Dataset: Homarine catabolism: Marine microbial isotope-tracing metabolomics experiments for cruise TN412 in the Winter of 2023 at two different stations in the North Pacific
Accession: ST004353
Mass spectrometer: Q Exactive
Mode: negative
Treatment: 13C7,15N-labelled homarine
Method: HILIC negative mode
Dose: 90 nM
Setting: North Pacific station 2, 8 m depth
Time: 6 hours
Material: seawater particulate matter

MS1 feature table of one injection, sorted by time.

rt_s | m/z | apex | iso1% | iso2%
335 | 188.905 | 4.7e4 | - | -
336 | 61.027 | 7.2e4 | - | -
336 | 165.078 | 1.1e5 | - | -
336 | 85.040 | 6.0e4 | - | -
337 | 111.055 | 4.0e5 | - | -
337 | 159.067 | 3.8e5 | 9 | -
337 | 95.024 | 3.3e5 | - | -
337 | 90.009 | 2.9e5 | - | -
337 | 175.062 | 2.4e5 | - | -
337 | 93.008 | 2.2e5 | - | -
337 | 134.071 | 2.0e5 | - | -
337 | 67.029 | 2.0e5 | - | -
337 | 189.078 | 1.8e5 | - | -
337 | 121.040 | 1.8e5 | - | -
337 | 99.019 | 1.8e5 | - | -
337 | 213.074 | 1.6e5 | - | -
337 | 202.073 | 1.2e5 | - | -
337 | 95.060 | 9.1e4 | - | -
337 | 79.029 | 8.7e4 | - | -
337 | 142.040 | 8.4e4 | - | -
337 | 134.059 | 8.2e4 | - | -
337 | 117.020 | 8.1e4 | - | -
337 | 147.030 | 7.6e4 | - | -
337 | 94.040 | 6.7e4 | - | -
337 | 189.089 | 5.7e4 | - | -
337 | 171.138 | 5.4e4 | - | -
337 | 241.084 | 4.6e4 | - | -
338 | 61.017 | 3.1e5 | - | -
338 | 139.050 | 6.9e4 | - | -
338 | 196.062 | 5.9e4 | - | -
338 | 187.073 | 5.1e4 | - | -
339 | 87.044 | 3.2e5 | - | -
339 | 473.283 | 4.2e4 | - | -
341 | 61.998 | 8.5e4 | - | -
342 | 61.001 | 3.2e5 | - | -
342 | 73.028 | 3.1e5 | - | -
342 | 138.030 | 4.8e4 | - | -
343 | 249.977 | 3.9e5 | - | -
343 | 61.004 | 6.4e4 | - | -
343 | 272.922 | 4.1e4 | - | -
344 | 119.048 | 5.8e4 | - | -
344 | 61.027 | 5.3e4 | - | -
344 | 157.011 | 4.9e4 | - | -
346 | 61.001 | 3.8e5 | - | -
346 | 273.917 | 1.1e5 | - | -
346 | 207.945 | 9.8e4 | - | -
347 | 76.969 | 4.2e5 | - | -
347 | 272.019 | 6.0e4 | - | -
347 | 62.013 | 5.8e4 | - | -
347 | 419.874 | 5.8e4 | - | -
347 | 62.984 | 2.7e5 | - | -
347 | 211.912 | 5.0e4 | - | -
348 | 61.017 | 4.1e5 | - | -
348 | 209.949 | 2.0e5 | - | -
349 | 313.910 | 1.2e5 | - | -
349 | 114.935 | 9.4e4 | - | -
349 | 61.027 | 8.6e4 | - | -
350 | 61.998 | 9.5e4 | - | -
350 | 485.846 | 5.5e4 | - | -
351 | 379.881 | 9.8e4 | - | -
352 | 151.039 | 4.1e4 | - | -
353 | 121.040 | 2.2e5 | - | -
353 | 169.051 | 6.7e4 | - | -
353 | 134.059 | 5.6e4 | - | -
353 | 134.046 | 5.5e4 | - | -
353 | 171.138 | 4.4e4 | - | -
356 | 72.016 | 6.5e4 | - | -
356 | 61.036 | 5.2e4 | - | -
356 | 212.131 | 4.4e4 | - | -
357 | 95.060 | 9.9e4 | - | -
358 | 101.980 | 6.4e4 | - | -
358 | 400.868 | 4.1e5 | - | -
359 | 347.886 | 1.2e5 | - | -
360 | 367.882 | 1.3e5 | - | -
360 | 211.912 | 5.4e4 | - | -
361 | 239.105 | 7.2e4 | - | -
363 | 148.062 | 9.6e4 | - | -
363 | 213.089 | 9.4e4 | - | -
363 | 142.040 | 8.0e4 | - | -
363 | 119.048 | 5.5e4 | - | -
363 | 176.057 | 4.3e4 | - | -
363 | 115.050 | 4.0e4 | - | -
364 | 139.937 | 7.6e4 | - | -
364 | 188.057 | 7.4e4 | - | -
364 | 99.055 | 4.4e4 | - | -
365 | 137.940 | 4.1e5 | - | -
366 | 61.027 | 7.4e4 | - | -
367 | 76.003 | 5.8e4 | - | -
367 | 158.054 | 4.4e4 | - | -
368 | 144.056 | 2.1e5 | - | -
368 | 109.941 | 8.8e4 | - | -
368 | 119.035 | 6.6e4 | - | -
368 | 176.094 | 5.3e4 | - | -
368 | 189.089 | 5.3e4 | - | -
368 | 136.947 | 4.1e4 | - | -
369 | 243.100 | 5.5e4 | - | -
369 | 205.073 | 4.1e4 | - | -
369 | 61.037 | 4.1e4 | - | -
369 | 96.044 | 4.4e4 | - | -
370 | 91.039 | 9.8e4 | - | -
370 | 164.057 | 4.6e4 | - | -
371 | 146.046 | 6.0e4 | - | -
371 | 218.105 | 4.6e4 | - | -
373 | 134.059 | 6.0e4 | - | -
373 | 148.112 | 4.6e4 | - | -
374 | 90.009 | 2.8e5 | - | -
374 | 172.062 | 2.4e5 | - | -
374 | 189.078 | 2.0e5 | - | -
374 | 162.078 | 1.5e5 | - | -
374 | 169.051 | 7.2e4 | - | -
374 | 229.084 | 5.7e4 | - | -
374 | 129.045 | 5.4e4 | - | -
375 | 117.045 | 6.5e4 | - | -
375 | 293.176 | 6.3e4 | - | -
375 | 72.008 | 5.7e4 | - | -
375 | 154.061 | 4.1e4 | - | -
377 | 61.036 | 5.6e4 | - | -
378 | 114.935 | 6.1e4 | - | -
378 | 250.036 | 4.1e4 | - | -
379 | 172.007 | 6.7e4 | - | -
379 | 395.982 | 6.7e4 | - | -
379 | 330.011 | 6.2e4 | - | -
379 | 199.170 | 6.0e4 | - | -
379 | 216.025 | 5.7e4 | - | -
379 | 321.990 | 5.2e4 | - | -
379 | 290.018 | 8.3e4 | - | -
379 | 94.040 | 6.7e4 | - | -
379 | 184.007 | 4.2e4 | - | -
380 | 224.046 | 8.3e4 | - | -
380 | 196.062 | 8.0e4 | - | -
380 | 199.073 | 6.7e4 | - | -
380 | 147.056 | 4.5e4 | - | -
381 | 174.067 | 9.4e4 | - | -
381 | 243.100 | 6.3e4 | - | -
381 | 179.057 | 4.5e4 | - | -
382 | 118.040 | 4.8e5 | 7 | -
382 | 147.067 | 4.3e5 | - | -
382 | 171.067 | 4.1e5 | - | -
382 | 162.067 | 2.6e5 | - | -
382 | 146.071 | 2.4e5 | - | -
382 | 173.083 | 2.0e5 | - | -
382 | 116.024 | 1.8e5 | - | -
382 | 89.013 | 1.8e5 | - | -
382 | 119.060 | 1.7e5 | - | -
382 | 135.055 | 1.3e5 | - | -
382 | 119.024 | 1.2e5 | - | -
382 | 213.089 | 1.2e5 | - | -
382 | 146.035 | 1.1e5 | - | -
382 | 158.072 | 1.1e5 | - | -
382 | 185.083 | 1.0e5 | - | -
382 | 204.089 | 8.2e4 | - | -
382 | 115.029 | 8.1e4 | - | -
382 | 228.089 | 7.2e4 | - | -
382 | 178.062 | 6.6e4 | - | -
382 | 237.089 | 6.4e4 | - | -
382 | 147.030 | 6.3e4 | - | -
382 | 134.046 | 4.9e4 | - | -
382 | 170.046 | 4.9e4 | - | -
382 | 257.116 | 4.1e4 | - | -
383 | 184.062 | 1.1e5 | - | -
383 | 201.089 | 5.7e4 | - | -
383 | 187.098 | 4.4e4 | - | -
383 | 97.003 | 4.4e4 | - | -
384 | 144.060 | 2.0e5 | - | -
384 | 136.039 | 1.1e5 | - | -
384 | 99.067 | 6.3e4 | - | -
385 | 76.987 | 1.4e5 | - | -
385 | 191.057 | 6.4e4 | - | -
385 | 85.040 | 6.3e4 | - | -
385 | 281.997 | 6.0e4 | - | -
385 | 149.054 | 5.8e4 | - | -
385 | 72.992 | 5.1e4 | - | -
385 | 178.073 | 4.9e4 | - | -
385 | 158.035 | 4.6e4 | - | -
385 | 139.062 | 4.1e4 | - | -
386 | 122.054 | 4.7e4 | - | -
387 | 143.057 | 7.6e4 | - | -
387 | 148.112 | 4.6e4 | - | -
387 | 115.050 | 4.6e4 | - | -
388 | 61.017 | 3.5e5 | - | -
388 | 165.041 | 5.1e4 | - | -
388 | 272.922 | 4.3e4 | - | -
389 | 177.078 | 2.5e5 | - | -
389 | 135.067 | 2.0e5 | - | -
389 | 111.019 | 1.9e5 | - | -
389 | 176.082 | 5.9e4 | - | -
389 | 197.083 | 5.5e4 | - | -
389 | 159.030 | 5.2e4 | - | -
389 | 224.094 | 4.2e4 | - | -
390 | 190.073 | 1.4e5 | - | -
390 | 216.089 | 1.2e5 | - | -
390 | 188.094 | 8.5e4 | - | -
390 | 193.073 | 5.2e4 | - | -
391 | 73.016 | 4.9e4 | - | -
391 | 214.109 | 4.2e4 | - | -
391 | 207.066 | 4.2e4 | - | -
392 | 164.065 | 4.2e4 | - | -
393 | 61.027 | 6.1e4 | - | -
393 | 124.001 | 4.2e4 | - | -
396 | 171.138 | 4.2e4 | - | -
397 | 579.811 | 4.1e4 | - | -
398 | 164.071 | 1.3e5 | - | -
400 | 61.004 | 4.6e4 | - | -
400 | 283.638 | 4.6e4 | - | -
401 | 85.028 | 1.7e5 | - | -
401 | 665.780 | 4.3e4 | - | -
402 | 218.104 | 5.2e4 | - | -
403 | 139.062 | 4.9e4 | - | -
403 | 172.121 | 5.4e4 | - | -
404 | 61.002 | 1.4e5 | - | -
404 | 272.019 | 5.0e4 | - | -
404 | 160.070 | 4.2e4 | - | -
406 | 122.035 | 4.6e5 | - | -
406 | 95.024 | 4.0e5 | - | -
406 | 110.035 | 3.9e5 | - | -
406 | 138.066 | 2.8e5 | - | -
406 | 67.029 | 2.6e5 | - | -
406 | 97.040 | 2.5e5 | - | -
406 | 108.019 | 2.5e5 | - | -
406 | 125.035 | 1.7e5 | - | -
406 | 202.073 | 1.3e5 | - | -
406 | 98.035 | 1.3e5 | - | -
406 | 94.040 | 1.3e5 | - | -
406 | 104.024 | 1.1e5 | - | -
406 | 213.089 | 1.0e5 | - | -
406 | 94.004 | 9.8e4 | - | -
406 | 138.030 | 9.6e4 | - | -
406 | 164.046 | 8.1e4 | - | -
406 | 166.062 | 7.8e4 | - | -
406 | 187.073 | 7.3e4 | - | -
406 | 112.039 | 6.9e4 | - | -
406 | 139.050 | 6.7e4 | - | -
406 | 143.035 | 5.8e4 | - | -
406 | 72.992 | 5.4e4 | - | -
406 | 108.044 | 4.6e4 | - | -
406 | 100.003 | 4.2e4 | - | -
408 | 61.027 | 5.5e4 | - | -
408 | 718.762 | 5.0e4 | - | -
409 | 612.797 | 1.3e5 | - | -
409 | 239.140 | 5.9e4 | - | -
410 | 367.882 | 1.6e5 | - | -
410 | 173.046 | 1.1e5 | - | -
410 | 80.916 | 4.4e4 | - | -
411 | 230.105 | 6.0e4 | - | -
411 | 227.105 | 5.5e4 | - | -
412 | 131.035 | 4.8e5 | 12 | 27
412 | 157.051 | 4.2e5 | - | -
412 | 159.067 | 3.6e5 | - | -
412 | 93.008 | 1.8e5 | - | -
412 | 165.077 | 1.4e5 | - | -
412 | 100.039 | 1.2e5 | - | -
412 | 110.043 | 1.2e5 | - | -
412 | 174.078 | 1.1e5 | - | -
412 | 158.046 | 9.0e4 | - | -
412 | 76.003 | 8.5e4 | - | -
412 | 79.029 | 8.4e4 | - | -
412 | 150.030 | 8.0e4 | - | -
412 | 109.051 | 7.6e4 | - | -
412 | 117.020 | 7.4e4 | - | -
412 | 149.082 | 7.2e4 | - | -
412 | 93.045 | 6.7e4 | - | -
412 | 119.048 | 6.0e4 | - | -
412 | 154.061 | 5.4e4 | - | -
412 | 172.070 | 5.3e4 | - | -
412 | 152.082 | 5.1e4 | - | -
412 | 87.019 | 5.0e4 | - | -
412 | 73.016 | 4.2e4 | - | -
412 | 212.132 | 4.1e4 | - | -
413 | 93.033 | 3.3e5 | - | -
413 | 198.078 | 1.7e5 | - | -
413 | 187.062 | 1.4e5 | - | -
413 | 160.051 | 1.3e5 | - | -
413 | 200.094 | 1.2e5 | - | -
413 | 156.056 | 1.1e5 | - | -
413 | 137.035 | 1.0e5 | - | -
413 | 191.093 | 8.8e4 | - | -
413 | 151.062 | 8.0e4 | - | -
413 | 137.071 | 5.5e4 | - | -
413 | 211.073 | 5.2e4 | - | -
413 | 205.073 | 4.8e4 | - | -
413 | 229.084 | 4.7e4 | - | -
413 | 224.094 | 4.2e4 | - | -
413 | 158.035 | 4.1e4 | - | -
414 | 61.017 | 4.7e5 | - | -
414 | 121.040 | 2.1e5 | - | -
414 | 111.019 | 2.0e5 | - | -
414 | 161.046 | 1.4e5 | - | -
414 | 94.029 | 1.3e5 | - | -
414 | 84.019 | 1.2e5 | - | -
414 | 164.082 | 9.6e4 | - | -
414 | 127.050 | 9.0e4 | - | -
414 | 203.093 | 8.9e4 | - | -
414 | 137.046 | 8.7e4 | - | -
414 | 123.019 | 8.5e4 | - | -
414 | 112.051 | 8.0e4 | - | -
414 | 179.057 | 7.1e4 | - | -
414 | 119.035 | 6.7e4 | - | -
414 | 200.057 | 6.6e4 | - | -
414 | 176.057 | 6.5e4 | - | -
414 | 151.050 | 6.4e4 | - | -
414 | 110.024 | 6.4e4 | - | -
414 | 93.028 | 6.3e4 | - | -
414 | 125.071 | 5.1e4 | - | -
414 | 146.046 | 4.6e4 | - | -
414 | 93.019 | 4.4e4 | - | -
416 | 212.017 | 4.4e4 | - | -
416 | 206.950 | 4.2e4 | - | -
417 | 61.001 | 1.4e5 | - | -
418 | 87.008 | 5.0e4 | - | -
418 | 184.007 | 5.0e4 | - | -
418 | 68.024 | 4.1e4 | - | -
419 | 440.861 | 1.4e5 | - | -
419 | 135.970 | 7.6e4 | - | -
420 | 347.886 | 1.9e5 | - | -
420 | 169.098 | 1.7e5 | - | -
420 | 824.726 | 5.9e4 | - | -
420 | 61.004 | 5.7e4 | - | -
420 | 114.935 | 4.9e4 | - | -
421 | 61.017 | 4.5e5 | - | -
422 | 96.008 | 8.7e4 | - | -
422 | 79.956 | 7.0e4 | - | -
422 | 211.912 | 6.5e4 | - | -
422 | 143.035 | 5.5e4 | - | -
422 | 196.062 | 5.1e4 | - | -
422 | 189.089 | 4.4e4 | - | -
422 | 211.073 | 4.2e4 | - | -
422 | 151.051 | 4.0e4 | - | -
423 | 61.017 | 2.3e5 | - | -
425 | 101.980 | 4.8e4 | - | -
426 | 146.965 | 1.6e5 | - | -
428 | 114.935 | 5.3e4 | - | -
429 | 356.885 | 5.2e4 | - | -
429 | 337.906 | 4.6e4 | - | -
431 | 61.004 | 5.8e4 | - | -
431 | 119.048 | 4.9e4 | - | -
431 | 384.876 | 4.3e4 | - | -
432 | 148.112 | 4.1e4 | - | -
435 | 115.039 | 4.9e4 | - | -
435 | 243.100 | 4.9e4 | - | -
436 | 66.009 | 4.5e5 | - | -
436 | 107.043 | 4.4e5 | - | -
436 | 159.067 | 4.3e5 | - | -
436 | 122.035 | 3.9e5 | - | -
436 | 147.067 | 3.8e5 | - | -
436 | 95.024 | 3.5e5 | - | -
436 | 162.067 | 2.5e5 | - | -
436 | 175.062 | 2.4e5 | - | -
436 | 61.001 | 2.4e5 | - | -
436 | 108.019 | 2.4e5 | - | -
436 | 90.009 | 2.4e5 | - | -
436 | 144.056 | 2.3e5 | - | -
436 | 173.083 | 2.3e5 | - | -
436 | 149.046 | 2.1e5 | - | -
436 | 121.040 | 1.8e5 | - | -
436 | 76.987 | 1.6e5 | - | -
436 | 116.024 | 1.6e5 | - | -
436 | 114.019 | 1.3e5 | - | -
436 | 161.083 | 1.3e5 | - | -
436 | 125.035 | 1.3e5 | - | -
436 | 135.030 | 1.3e5 | - | -
436 | 190.073 | 1.2e5 | - | -
436 | 137.035 | 1.1e5 | - | -
436 | 160.062 | 9.9e4 | - | -
436 | 225.089 | 9.9e4 | - | -
436 | 216.089 | 9.0e4 | - | -
436 | 213.090 | 7.9e4 | - | -
436 | 61.036 | 7.5e4 | - | -
436 | 117.020 | 7.4e4 | - | -
436 | 79.029 | 7.1e4 | - | -
436 | 179.057 | 6.9e4 | - | -
436 | 199.073 | 6.6e4 | - | -
436 | 229.084 | 5.7e4 | - | -
436 | 110.024 | 4.6e4 | - | -
436 | 112.051 | 4.2e4 | - | -
436 | 72.992 | 4.1e4 | - | -
437 | 80.964 | 3.8e5 | - | -
437 | 90.027 | 1.3e5 | - | -
437 | 61.027 | 7.9e4 | - | -
438 | 77.968 | 4.2e4 | - | -
439 | 204.089 | 6.7e4 | - | -
439 | 377.983 | 4.5e4 | - | -
439 | 159.030 | 4.4e4 | - | -
440 | 214.080 | 1.3e5 | - | -
441 | 76.987 | 2.0e5 | - | -
441 | 84.019 | 1.1e5 | - | -
441 | 146.054 | 5.9e4 | - | -
441 | 94.004 | 5.8e4 | - | -
441 | 109.051 | 5.1e4 | - | -
441 | 76.003 | 5.1e4 | - | -
441 | 226.083 | 4.6e4 | - | -
441 | 134.059 | 4.4e4 | - | -
441 | 164.065 | 4.3e4 | - | -
441 | 61.010 | 4.1e4 | - | -
442 | 94.040 | 4.6e4 | - | -
443 | 200.057 | 4.7e4 | - | -
444 | 546.825 | 6.5e4 | - | -
447 | 152.001 | 8.3e4 | - | -
447 | 272.019 | 5.5e4 | - | -
448 | 824.725 | 5.3e4 | - | -
453 | 87.044 | 2.6e5 | - | -
